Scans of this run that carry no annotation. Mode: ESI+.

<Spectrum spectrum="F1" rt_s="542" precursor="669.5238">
<msms>
<p MZ="69.0448" abundance="2.00"/>
<p MZ="171.0157" abundance="2.25"/>
<p MZ="194.9977" abundance="2.28"/>
<p MZ="197.0125" abundance="3.04"/>
<p MZ="213.0090" abundance="2.55"/>
<p MZ="228.9980" abundance="3.65"/>
<p MZ="281.1101" abundance="1.84"/>
<p MZ="283.2639" abundance="2.79"/>
<p MZ="311.2979" abundance="2.97"/>
<p MZ="339.2289" abundance="48.83"/>
<p MZ="340.2305" abundance="12.12"/>
<p MZ="341.2231" abundance="3.15"/>
<p MZ="415.2320" abundance="3.91"/>
<p MZ="507.4173" abundance="37.13"/>
<p MZ="508.4188" abundance="14.64"/>
<p MZ="509.4250" abundance="4.25"/>
<p MZ="583.4104" abundance="3.85"/>
<p MZ="584.4165" abundance="3.31"/>
<p MZ="585.4141" abundance="2.38"/>
<p MZ="601.4879" abundance="2.96"/>
<p MZ="602.4830" abundance="1.94"/>
<p MZ="651.5129" abundance="3.85"/>
<p MZ="652.5255" abundance="1.82"/>
<p MZ="653.4912" abundance="7.35"/>
<p MZ="654.4998" abundance="3.07"/>
<p MZ="655.4841" abundance="2.21"/>
<p MZ="667.5040" abundance="2.71"/>
<p MZ="669.5251" abundance="100.00"/>
</msms>
</Spectrum>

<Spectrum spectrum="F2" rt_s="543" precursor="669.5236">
<msms>
<p MZ="171.0159" abundance="2.17"/>
<p MZ="197.0116" abundance="3.35"/>
<p MZ="198.9892" abundance="1.61"/>
<p MZ="213.0099" abundance="2.65"/>
<p MZ="229.0027" abundance="1.79"/>
<p MZ="281.1048" abundance="2.71"/>
<p MZ="283.2625" abundance="1.98"/>
<p MZ="311.2968" abundance="3.90"/>
<p MZ="339.2272" abundance="47.53"/>
<p MZ="340.2302" abundance="9.84"/>
<p MZ="341.2307" abundance="4.62"/>
<p MZ="415.2263" abundance="5.09"/>
<p MZ="416.2240" abundance="2.49"/>
<p MZ="475.3999" abundance="2.66"/>
<p MZ="507.4163" abundance="33.74"/>
<p MZ="508.4147" abundance="10.41"/>
<p MZ="509.4133" abundance="3.38"/>
<p MZ="583.4177" abundance="4.32"/>
<p MZ="584.4130" abundance="1.67"/>
<p MZ="601.4809" abundance="4.00"/>
<p MZ="602.4908" abundance="2.22"/>
<p MZ="651.5151" abundance="3.53"/>
<p MZ="652.5170" abundance="2.32"/>
<p MZ="653.4958" abundance="5.88"/>
<p MZ="654.5004" abundance="3.31"/>
<p MZ="655.4954" abundance="1.84"/>
<p MZ="667.5137" abundance="2.99"/>
<p MZ="669.5244" abundance="100.00"/>
</msms>
</Spectrum>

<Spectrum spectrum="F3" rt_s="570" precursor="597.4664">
<msms>
<p MZ="216.9247" abundance="5.78"/>
<p MZ="343.1631" abundance="14.69"/>
<p MZ="507.4160" abundance="100.00"/>
<p MZ="508.4204" abundance="32.91"/>
<p MZ="509.4251" abundance="8.78"/>
<p MZ="581.4342" abundance="7.64"/>
<p MZ="597.4658" abundance="47.29"/>
</msms>
</Spectrum>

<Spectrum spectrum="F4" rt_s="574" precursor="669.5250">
<msms>
<p MZ="69.0474" abundance="1.95"/>
<p MZ="171.0139" abundance="1.52"/>
<p MZ="197.0134" abundance="2.88"/>
<p MZ="198.9892" abundance="1.85"/>
<p MZ="213.0070" abundance="2.51"/>
<p MZ="229.0033" abundance="3.31"/>
<p MZ="247.0108" abundance="1.54"/>
<p MZ="281.1058" abundance="1.67"/>
<p MZ="283.2625" abundance="1.91"/>
<p MZ="339.2278" abundance="39.75"/>
<p MZ="340.2303" abundance="13.37"/>
<p MZ="341.2270" abundance="3.85"/>
<p MZ="415.2282" abundance="6.83"/>
<p MZ="416.2296" abundance="1.67"/>
<p MZ="475.4009" abundance="1.64"/>
<p MZ="507.3323" abundance="1.40"/>
<p MZ="507.4161" abundance="36.35"/>
<p MZ="508.4187" abundance="13.06"/>
<p MZ="509.4171" abundance="5.69"/>
<p MZ="583.4124" abundance="6.60"/>
<p MZ="601.4870" abundance="4.48"/>
<p MZ="602.4894" abundance="2.15"/>
<p MZ="603.4935" abundance="1.46"/>
<p MZ="651.5154" abundance="3.69"/>
<p MZ="653.4918" abundance="6.96"/>
<p MZ="654.4936" abundance="4.44"/>
<p MZ="667.5106" abundance="1.43"/>
<p MZ="669.5246" abundance="100.00"/>
</msms>
</Spectrum>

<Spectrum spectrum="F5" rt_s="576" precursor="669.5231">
<msms>
<p MZ="69.0470" abundance="1.93"/>
<p MZ="171.0150" abundance="2.21"/>
<p MZ="197.0091" abundance="1.77"/>
<p MZ="213.0079" abundance="2.71"/>
<p MZ="228.9988" abundance="2.47"/>
<p MZ="239.1150" abundance="2.09"/>
<p MZ="281.1032" abundance="2.01"/>
<p MZ="283.2599" abundance="2.47"/>
<p MZ="311.2940" abundance="2.96"/>
<p MZ="339.2287" abundance="43.21"/>
<p MZ="340.2282" abundance="13.54"/>
<p MZ="341.2260" abundance="5.60"/>
<p MZ="415.2283" abundance="4.32"/>
<p MZ="416.2233" abundance="1.70"/>
<p MZ="475.4005" abundance="2.37"/>
<p MZ="507.4166" abundance="47.95"/>
<p MZ="508.4195" abundance="18.07"/>
<p MZ="509.4184" abundance="5.58"/>
<p MZ="583.4146" abundance="5.87"/>
<p MZ="584.4203" abundance="3.01"/>
<p MZ="601.4864" abundance="5.80"/>
<p MZ="602.4940" abundance="2.26"/>
<p MZ="651.5120" abundance="4.06"/>
<p MZ="653.4971" abundance="8.77"/>
<p MZ="654.4987" abundance="4.16"/>
<p MZ="655.4939" abundance="1.86"/>
<p MZ="667.5049" abundance="1.91"/>
<p MZ="669.5229" abundance="100.00"/>
</msms>
</Spectrum>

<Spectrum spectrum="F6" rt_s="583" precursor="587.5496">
<msms>
<p MZ="558.0169" abundance="2.84"/>
<p MZ="587.5492" abundance="100.00"/>
</msms>
</Spectrum>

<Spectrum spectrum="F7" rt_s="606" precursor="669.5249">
<msms>
<p MZ="194.9980" abundance="2.11"/>
<p MZ="213.0048" abundance="2.32"/>
<p MZ="214.0110" abundance="2.35"/>
<p MZ="229.0039" abundance="3.62"/>
<p MZ="267.0863" abundance="2.05"/>
<p MZ="339.2286" abundance="30.05"/>
<p MZ="340.2295" abundance="5.38"/>
<p MZ="341.2433" abundance="2.43"/>
<p MZ="415.2318" abundance="2.92"/>
<p MZ="475.3960" abundance="3.35"/>
<p MZ="507.4174" abundance="35.25"/>
<p MZ="508.4204" abundance="19.40"/>
<p MZ="509.4162" abundance="7.27"/>
<p MZ="583.4067" abundance="4.38"/>
<p MZ="584.4213" abundance="3.73"/>
<p MZ="601.4904" abundance="2.38"/>
<p MZ="602.4792" abundance="2.78"/>
<p MZ="651.5195" abundance="3.92"/>
<p MZ="652.5200" abundance="3.46"/>
<p MZ="653.5021" abundance="4.40"/>
<p MZ="654.5010" abundance="4.38"/>
<p MZ="667.5164" abundance="3.43"/>
<p MZ="669.5226" abundance="100.00"/>
</msms>
</Spectrum>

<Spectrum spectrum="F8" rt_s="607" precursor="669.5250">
<msms>
<p MZ="171.0149" abundance="2.50"/>
<p MZ="197.0090" abundance="3.13"/>
<p MZ="213.0085" abundance="3.35"/>
<p MZ="229.0009" abundance="4.39"/>
<p MZ="339.1873" abundance="3.64"/>
<p MZ="339.2276" abundance="37.08"/>
<p MZ="340.2273" abundance="9.17"/>
<p MZ="341.2281" abundance="4.68"/>
<p MZ="415.2260" abundance="4.08"/>
<p MZ="475.4064" abundance="2.50"/>
<p MZ="507.4181" abundance="29.44"/>
<p MZ="508.4169" abundance="19.82"/>
<p MZ="509.4212" abundance="4.65"/>
<p MZ="583.4191" abundance="4.17"/>
<p MZ="584.4143" abundance="3.67"/>
<p MZ="601.4814" abundance="6.32"/>
<p MZ="604.5002" abundance="2.50"/>
<p MZ="651.5177" abundance="2.91"/>
<p MZ="652.5247" abundance="3.32"/>
<p MZ="653.4931" abundance="5.79"/>
<p MZ="654.4968" abundance="7.09"/>
<p MZ="655.4865" abundance="3.07"/>
<p MZ="667.5089" abundance="4.33"/>
<p MZ="669.5227" abundance="100.00"/>
</msms>
</Spectrum>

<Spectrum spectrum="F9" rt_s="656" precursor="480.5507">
<msms>
<p MZ="479.2466" abundance="6.21"/>
<p MZ="480.4741" abundance="8.53"/>
<p MZ="480.5502" abundance="100.00"/>
</msms>
</Spectrum>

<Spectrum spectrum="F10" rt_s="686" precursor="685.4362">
<msms>
<p MZ="685.4382" abundance="100.00"/>
</msms>
</Spectrum>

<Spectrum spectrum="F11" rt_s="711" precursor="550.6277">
<msms>
<p MZ="548.6122" abundance="7.56"/>
<p MZ="550.6279" abundance="100.00"/>
</msms>
</Spectrum>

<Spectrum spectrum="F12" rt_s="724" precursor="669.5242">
<msms>
<p MZ="158.9584" abundance="3.35"/>
<p MZ="197.0121" abundance="2.47"/>
<p MZ="213.0049" abundance="2.83"/>
<p MZ="226.9516" abundance="4.26"/>
<p MZ="229.9982" abundance="3.70"/>
<p MZ="339.2281" abundance="35.16"/>
<p MZ="340.2296" abundance="9.98"/>
<p MZ="415.2261" abundance="3.96"/>
<p MZ="507.4156" abundance="27.05"/>
<p MZ="508.4201" abundance="12.94"/>
<p MZ="509.4170" abundance="2.53"/>
<p MZ="583.4175" abundance="4.32"/>
<p MZ="601.4813" abundance="3.90"/>
<p MZ="602.4844" abundance="3.48"/>
<p MZ="652.5093" abundance="2.47"/>
<p MZ="653.4828" abundance="5.10"/>
<p MZ="654.4966" abundance="5.20"/>
<p MZ="667.5162" abundance="3.05"/>
<p MZ="669.5239" abundance="100.00"/>
</msms>
</Spectrum>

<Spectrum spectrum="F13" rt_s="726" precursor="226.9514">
<msms>
<p MZ="90.9780" abundance="15.48"/>
<p MZ="95.0622" abundance="9.69"/>
<p MZ="116.9719" abundance="13.21"/>
<p MZ="117.9785" abundance="6.45"/>
<p MZ="118.9677" abundance="6.39"/>
<p MZ="119.9758" abundance="5.69"/>
<p MZ="148.0909" abundance="4.11"/>
<p MZ="153.0471" abundance="13.65"/>
<p MZ="153.1383" abundance="21.23"/>
<p MZ="154.0547" abundance="10.02"/>
<p MZ="167.0625" abundance="37.57"/>
<p MZ="168.0698" abundance="20.03"/>
<p MZ="169.0732" abundance="8.72"/>
<p MZ="189.1119" abundance="4.50"/>
<p MZ="207.1850" abundance="5.09"/>
<p MZ="211.1271" abundance="100.00"/>
<p MZ="212.1285" abundance="7.58"/>
</msms>
</Spectrum>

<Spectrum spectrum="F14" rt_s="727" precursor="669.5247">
<msms>
<p MZ="197.0141" abundance="1.91"/>
<p MZ="206.8967" abundance="1.99"/>
<p MZ="213.0064" abundance="1.89"/>
<p MZ="214.9866" abundance="1.45"/>
<p MZ="216.9221" abundance="8.32"/>
<p MZ="218.9236" abundance="1.62"/>
<p MZ="226.9508" abundance="3.50"/>
<p MZ="228.9992" abundance="2.51"/>
<p MZ="231.0160" abundance="1.45"/>
<p MZ="281.1038" abundance="1.47"/>
<p MZ="311.2976" abundance="3.14"/>
<p MZ="339.2282" abundance="38.35"/>
<p MZ="340.2307" abundance="12.31"/>
<p MZ="341.2255" abundance="2.42"/>
<p MZ="415.2289" abundance="4.96"/>
<p MZ="507.4162" abundance="29.88"/>
<p MZ="508.4200" abundance="14.32"/>
<p MZ="509.4189" abundance="2.79"/>
<p MZ="583.4165" abundance="5.25"/>
<p MZ="584.4138" abundance="2.40"/>
<p MZ="601.4830" abundance="4.31"/>
<p MZ="602.4881" abundance="1.97"/>
<p MZ="603.4954" abundance="1.61"/>
<p MZ="651.5121" abundance="4.32"/>
<p MZ="653.4921" abundance="6.84"/>
<p MZ="654.4993" abundance="3.21"/>
<p MZ="667.5155" abundance="2.27"/>
<p MZ="669.5244" abundance="100.00"/>
</msms>
</Spectrum>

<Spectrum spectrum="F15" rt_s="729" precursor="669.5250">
<msms>
<p MZ="90.9784" abundance="5.33"/>
<p MZ="158.9632" abundance="11.38"/>
<p MZ="171.0133" abundance="2.97"/>
<p MZ="197.0108" abundance="4.99"/>
<p MZ="200.9506" abundance="3.44"/>
<p MZ="213.0068" abundance="3.72"/>
<p MZ="226.9508" abundance="31.79"/>
<p MZ="229.0058" abundance="3.11"/>
<p MZ="283.2626" abundance="4.50"/>
<p MZ="311.2963" abundance="6.08"/>
<p MZ="339.2283" abundance="42.24"/>
<p MZ="340.2311" abundance="8.83"/>
<p MZ="341.2266" abundance="4.90"/>
<p MZ="362.9267" abundance="12.27"/>
<p MZ="415.2237" abundance="7.75"/>
<p MZ="416.2395" abundance="3.02"/>
<p MZ="430.9138" abundance="3.96"/>
<p MZ="507.4176" abundance="41.55"/>
<p MZ="508.4191" abundance="17.48"/>
<p MZ="509.4121" abundance="5.35"/>
<p MZ="583.4080" abundance="4.17"/>
<p MZ="584.4136" abundance="5.16"/>
<p MZ="601.4886" abundance="4.92"/>
<p MZ="651.5122" abundance="5.87"/>
<p MZ="653.4955" abundance="6.52"/>
<p MZ="654.5070" abundance="3.02"/>
<p MZ="667.5056" abundance="4.07"/>
<p MZ="669.5245" abundance="100.00"/>
</msms>
</Spectrum>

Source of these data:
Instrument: maXis
Preparation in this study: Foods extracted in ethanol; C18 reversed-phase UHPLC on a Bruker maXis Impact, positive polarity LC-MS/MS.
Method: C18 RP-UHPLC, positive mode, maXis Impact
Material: standard mix
Run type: standard
Title: FOOD Project - Plate 1
Repository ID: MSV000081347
